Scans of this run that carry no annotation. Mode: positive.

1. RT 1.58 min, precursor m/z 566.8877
158.964 51.9, 175.036 11.7, 204.059 16.6, 226.952 100.0, 249.060 11.5, 250.116 13.9, 273.081 11.5, 283.106 11.5, 298.116 14.0, 305.056 10.9

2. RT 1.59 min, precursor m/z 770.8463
175.034 28.8, 188.801 56.0, 204.062 33.7, 226.951 100.0, 249.060 43.1, 250.115 34.4, 264.131 53.8, 298.117 46.9, 340.034 31.9, 430.918 34.1

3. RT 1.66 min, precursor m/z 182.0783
97.967 100.0, 109.078 16.5, 113.962 16.9, 115.053 31.6, 118.063 18.0, 122.087 15.8, 126.965 17.3, 132.081 14.3, 136.097 14.3, 158.065 14.7

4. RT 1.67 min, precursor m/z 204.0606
115.053 47.4, 117.056 26.4, 118.064 100.0, 130.065 20.7, 132.079 19.3, 142.064 26.4, 143.072 40.6, 144.079 34.9, 146.059 70.8, 170.060 14.4

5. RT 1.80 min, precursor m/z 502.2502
132.101 5.6, 187.108 100.0, 188.111 10.9, 197.129 8.4, 199.072 10.6, 201.124 5.9, 217.082 15.4, 225.123 6.4, 261.144 6.5, 298.140 8.8

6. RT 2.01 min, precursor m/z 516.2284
127.085 5.8, 136.075 6.6, 155.081 21.8, 187.109 8.7, 205.082 8.7, 244.130 5.2, 259.108 5.1, 261.124 31.2, 302.135 100.0, 303.138 15.8

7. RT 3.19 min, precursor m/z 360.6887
110.070 100.0, 111.073 9.3, 116.070 72.2, 129.102 46.2, 156.076 12.9, 176.119 11.9, 209.057 7.0, 226.119 7.2, 251.149 5.8, 253.133 5.7

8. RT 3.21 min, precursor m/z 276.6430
105.069 8.5, 110.070 100.0, 111.073 10.8, 120.080 13.6, 183.148 8.6, 191.085 14.8, 192.092 23.9, 206.152 7.9, 220.088 29.5, 227.115 7.9

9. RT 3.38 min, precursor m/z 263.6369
103.053 25.7, 104.051 12.3, 110.070 30.1, 116.070 31.5, 120.080 100.0, 129.100 13.6, 130.064 18.4, 170.059 28.3, 175.088 18.5, 203.081 13.0

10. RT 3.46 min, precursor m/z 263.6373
103.053 19.6, 110.071 14.2, 116.069 23.2, 120.080 100.0, 121.083 4.4, 129.102 4.9, 130.065 5.0, 170.061 7.9, 183.093 6.0, 183.149 4.6

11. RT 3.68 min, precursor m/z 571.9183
120.080 11.9, 217.133 57.4, 226.119 14.6, 230.113 23.6, 245.128 100.0, 331.162 69.1, 428.214 85.0, 429.217 14.4, 470.239 13.7, 571.920 16.3

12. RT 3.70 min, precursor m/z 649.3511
314.171 89.6, 339.203 17.6, 459.244 29.3, 618.842 18.2, 634.356 17.2, 640.839 100.0, 641.340 64.1, 641.843 19.8, 647.323 17.4, 649.350 22.2

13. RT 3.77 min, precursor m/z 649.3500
227.139 16.1, 314.171 100.0, 315.174 13.2, 339.203 19.4, 618.844 14.2, 634.356 18.5, 640.839 91.7, 641.340 55.9, 641.842 19.2, 649.352 21.8

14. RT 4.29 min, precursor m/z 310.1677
104.051 86.9, 120.080 14.0, 129.101 17.4, 130.085 13.4, 147.112 31.5, 217.133 26.7, 226.155 11.4, 244.165 100.0, 245.128 11.5, 245.168 12.8

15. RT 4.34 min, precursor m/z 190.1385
103.052 16.8, 105.068 17.2, 107.050 15.4, 110.059 13.7, 120.080 100.0, 128.070 15.1, 135.043 17.4, 143.059 18.5, 144.045 20.8, 144.081 17.2

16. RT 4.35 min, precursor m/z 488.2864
120.080 33.3, 166.086 27.3, 211.145 100.0, 212.147 15.6, 217.134 11.8, 231.113 13.7, 244.129 12.2, 245.129 10.1, 277.118 18.3, 341.181 9.7

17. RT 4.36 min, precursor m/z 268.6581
110.070 45.2, 113.070 28.8, 114.091 43.2, 116.070 50.8, 120.078 49.5, 129.102 36.4, 130.086 26.8, 183.149 27.0, 211.145 100.0, 248.129 29.0

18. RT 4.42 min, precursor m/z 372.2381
112.086 2.9, 126.102 4.7, 159.092 6.4, 188.071 6.0, 205.097 3.5, 230.165 3.3, 279.198 34.7, 279.699 10.8, 342.714 2.5, 372.237 100.0

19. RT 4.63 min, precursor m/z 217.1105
101.059 45.5, 103.052 17.6, 105.068 19.1, 111.043 100.0, 113.058 48.2, 120.079 46.5, 127.075 28.9, 155.070 80.9, 173.081 55.6, 191.083 21.0

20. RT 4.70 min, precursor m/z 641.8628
227.139 13.5, 298.176 8.7, 413.240 17.9, 611.357 16.6, 611.858 9.7, 633.352 100.0, 633.853 62.3, 634.355 20.7, 634.855 6.5, 641.865 27.2

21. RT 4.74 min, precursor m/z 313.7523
114.090 100.0, 142.086 97.9, 143.089 7.1, 150.129 7.8, 185.165 20.0, 188.176 26.5, 196.133 9.1, 213.160 45.2, 301.260 9.3, 313.752 9.8

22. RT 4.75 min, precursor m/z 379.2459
149.071 6.3, 159.092 5.9, 173.081 9.6, 188.070 7.3, 193.097 7.4, 217.107 6.0, 230.165 3.5, 286.206 30.6, 286.708 8.0, 379.246 100.0

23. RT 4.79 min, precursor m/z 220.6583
105.067 100.0, 120.080 32.9, 146.096 24.1, 148.073 46.5, 156.081 25.0, 162.033 27.2, 172.111 31.2, 174.089 21.9, 191.087 21.1, 218.134 20.6

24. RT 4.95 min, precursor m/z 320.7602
103.122 14.1, 114.090 80.5, 142.086 100.0, 185.165 22.9, 196.133 8.1, 202.191 32.0, 213.160 45.9, 227.175 6.9, 315.276 14.0, 320.760 20.4

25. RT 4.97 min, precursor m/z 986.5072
212.103 77.0, 229.155 87.7, 314.170 20.4, 344.182 18.1, 440.251 96.6, 441.255 22.2, 491.250 100.0, 492.252 28.1, 755.391 41.8, 756.393 16.9

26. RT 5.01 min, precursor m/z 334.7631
114.090 100.0, 115.094 6.6, 142.086 95.8, 143.089 7.9, 185.165 42.5, 213.160 55.4, 230.198 17.7, 326.245 45.6, 327.249 7.9, 334.763 18.8

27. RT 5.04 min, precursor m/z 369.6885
116.070 19.2, 120.080 39.9, 133.060 20.6, 155.081 41.9, 183.149 24.9, 213.087 47.4, 230.114 100.0, 302.149 18.4, 337.223 28.4, 365.218 17.2

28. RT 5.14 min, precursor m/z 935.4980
200.140 4.5, 228.134 4.5, 229.155 9.5, 325.188 4.5, 326.207 100.0, 327.211 18.1, 553.334 23.7, 554.338 7.0

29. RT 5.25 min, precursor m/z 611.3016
116.070 27.2, 155.082 44.6, 213.123 25.7, 217.133 20.2, 229.155 68.3, 243.133 17.7, 284.124 47.1, 326.209 52.5, 343.197 22.6, 415.219 100.0

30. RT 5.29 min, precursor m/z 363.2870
114.090 54.1, 116.069 24.7, 120.080 26.4, 142.086 88.0, 185.164 24.4, 188.176 29.5, 213.160 47.5, 316.166 100.0, 326.244 46.1, 363.286 26.1

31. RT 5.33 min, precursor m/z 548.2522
200.139 17.4, 228.135 6.8, 229.155 47.0, 326.208 100.0

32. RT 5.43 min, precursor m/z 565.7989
116.070 33.8, 183.150 31.1, 211.145 37.5, 212.139 20.1, 229.155 50.7, 326.207 100.0, 327.211 26.9, 337.187 41.9, 422.277 22.3, 450.271 35.4

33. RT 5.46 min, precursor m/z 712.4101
141.102 4.6, 183.124 6.4, 217.133 3.8, 223.119 7.7, 229.155 17.4, 320.172 5.4, 326.209 3.8, 439.245 10.1, 599.328 4.6, 712.412 100.0

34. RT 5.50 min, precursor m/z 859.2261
136.061 78.3, 137.064 4.7, 229.098 5.1, 348.070 100.0, 349.074 11.7, 410.027 4.4, 540.035 7.5, 859.229 4.5

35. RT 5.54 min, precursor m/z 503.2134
130.064 8.0, 183.092 10.8, 184.076 46.6, 185.079 7.0, 188.070 6.3, 229.097 100.0, 230.101 14.4, 283.144 4.6, 328.166 4.4, 503.215 5.6

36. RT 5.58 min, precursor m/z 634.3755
147.076 11.3, 229.154 23.8, 244.130 100.0, 245.132 15.1, 326.208 20.4, 337.223 10.0, 360.192 26.0, 361.196 11.4, 365.218 12.5, 609.340 16.5

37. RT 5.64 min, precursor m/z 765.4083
183.149 7.5, 229.155 20.5, 248.124 15.5, 308.160 9.5, 308.197 18.3, 409.245 15.3, 458.262 7.5, 555.314 100.0, 556.317 28.3, 557.319 6.8

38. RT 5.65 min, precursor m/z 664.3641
183.149 13.4, 211.144 20.8, 212.104 22.6, 226.118 17.5, 229.155 100.0, 230.158 10.6, 301.223 14.6, 326.207 43.6, 357.214 45.3, 440.251 31.1

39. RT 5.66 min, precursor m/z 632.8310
116.069 13.0, 147.076 14.0, 217.134 16.9, 229.155 36.7, 244.130 100.0, 245.131 15.6, 326.208 21.0, 360.192 38.8, 375.203 13.8, 609.338 16.9

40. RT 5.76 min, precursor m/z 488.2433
116.070 100.0, 117.073 4.4, 134.070 6.7, 148.060 4.4, 213.125 4.3, 229.156 10.6, 326.208 11.5, 485.288 5.1

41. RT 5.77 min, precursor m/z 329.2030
120.080 63.8, 166.086 29.6, 169.134 16.4, 171.149 71.0, 184.139 42.9, 197.128 25.4, 199.144 100.0, 263.139 41.1, 296.197 15.6, 298.213 34.9

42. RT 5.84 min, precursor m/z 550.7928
116.069 20.2, 183.149 23.4, 211.144 44.6, 229.155 20.5, 230.114 100.0, 231.117 14.8, 326.207 44.9, 365.219 20.0, 439.291 40.9, 440.297 14.7

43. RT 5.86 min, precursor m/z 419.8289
149.022 17.7, 149.059 14.4, 159.045 21.1, 176.070 17.4, 215.107 46.8, 232.133 99.5, 233.117 19.9, 250.144 100.0, 390.154 13.9, 407.181 20.4

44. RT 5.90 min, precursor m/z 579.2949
116.070 19.4, 226.155 10.7, 229.155 100.0, 230.158 13.3, 254.152 9.5, 326.208 74.9, 327.210 12.8, 570.782 9.9, 577.297 9.2, 579.294 12.1

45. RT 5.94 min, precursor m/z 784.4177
169.134 33.2, 197.129 70.3, 217.133 39.1, 229.155 40.3, 245.128 35.4, 263.139 42.4, 294.181 26.0, 344.181 100.0, 360.192 96.2, 588.302 39.6

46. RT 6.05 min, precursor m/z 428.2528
197.128 20.8, 199.108 19.8, 263.139 100.0, 264.143 18.2, 296.197 24.4, 297.187 68.5, 297.689 24.8, 298.176 52.6, 360.192 65.8, 397.244 63.8

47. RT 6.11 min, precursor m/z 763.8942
116.070 5.1, 147.076 10.4, 229.154 7.2, 244.129 100.0, 245.131 15.5, 263.138 7.1, 326.208 10.9, 360.191 15.2, 365.217 5.6, 656.324 7.3

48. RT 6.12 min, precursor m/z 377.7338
116.071 21.7, 169.132 39.8, 170.060 23.1, 183.059 33.8, 197.128 50.0, 229.155 100.0, 263.138 35.8, 282.193 37.7, 296.198 44.6, 376.134 22.8

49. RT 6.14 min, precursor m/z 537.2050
229.155 13.0, 230.158 1.4, 303.095 1.3, 326.208 20.3, 327.211 3.5, 405.163 2.0, 431.143 2.8, 533.211 10.7, 534.212 5.7, 537.205 100.0

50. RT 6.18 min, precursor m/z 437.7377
116.070 100.0, 117.073 8.3, 134.071 12.3, 229.155 7.2, 232.133 11.1, 247.156 8.9, 250.144 20.4, 275.150 7.8, 408.188 17.2, 409.189 5.4

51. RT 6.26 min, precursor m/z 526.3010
116.070 37.8, 171.091 42.5, 215.139 91.7, 227.155 67.8, 229.155 55.2, 284.176 29.3, 312.172 100.0, 395.229 72.1, 413.217 42.6, 526.302 55.5

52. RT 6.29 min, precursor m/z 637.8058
116.069 53.5, 136.075 57.2, 183.148 18.7, 229.154 80.7, 230.111 24.2, 326.207 100.0, 485.732 18.2, 581.266 18.2, 635.376 41.6, 637.807 87.2

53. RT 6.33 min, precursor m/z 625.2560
212.103 12.0, 229.155 48.9, 230.158 6.4, 281.150 8.6, 309.143 4.6, 326.208 10.4, 621.262 57.4, 622.265 28.6, 623.269 7.5, 625.258 100.0

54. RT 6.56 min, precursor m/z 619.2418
116.070 16.1, 155.118 6.3, 229.155 47.5, 232.062 8.9, 268.202 15.2, 296.197 10.5, 326.208 100.0, 327.212 21.9, 357.111 35.2, 358.115 7.5

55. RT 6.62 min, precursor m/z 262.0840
103.053 33.5, 105.034 41.6, 105.068 36.0, 128.061 34.5, 131.048 39.6, 160.063 54.3, 170.096 30.5, 183.091 100.0, 215.119 34.5, 219.155 29.4

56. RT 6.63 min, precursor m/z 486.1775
99.079 29.5, 116.069 100.0, 120.080 29.5, 212.053 27.8, 272.127 31.4, 330.130 48.7, 412.137 35.5, 429.162 27.8, 430.146 26.9, 449.193 40.4

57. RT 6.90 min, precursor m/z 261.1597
120.081 31.9, 129.071 54.8, 135.091 39.0, 154.067 31.4, 155.072 24.8, 166.981 25.7, 183.092 100.0, 202.074 28.1, 229.097 47.6, 243.114 38.1

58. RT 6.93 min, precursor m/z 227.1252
97.967 6.5, 113.963 5.4, 116.049 30.7, 120.953 5.0, 125.070 17.0, 132.048 5.0, 141.002 6.0, 144.044 100.0, 181.095 9.7, 227.123 5.8

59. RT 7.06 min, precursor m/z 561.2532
128.071 51.6, 130.048 88.8, 213.125 69.1, 229.156 100.0, 255.115 77.1, 263.140 43.1, 283.123 88.3, 308.125 48.9, 310.142 67.0, 340.101 64.4

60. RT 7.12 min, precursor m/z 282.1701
115.053 13.5, 191.085 54.5, 192.094 76.0, 193.097 14.6, 202.077 19.1, 203.085 35.2, 204.092 15.0, 205.100 16.7, 220.089 100.0, 221.091 19.4

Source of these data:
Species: Photorhabdus or Xenorhabdus
Acquired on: impact
Preparation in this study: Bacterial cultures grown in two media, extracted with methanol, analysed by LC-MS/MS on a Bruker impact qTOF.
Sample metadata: extract: methanol; material: bacterial culture extract; method: Bruker impact qTOF LC-MS/MS
Title: PhotoXeno Thai screen
Accession: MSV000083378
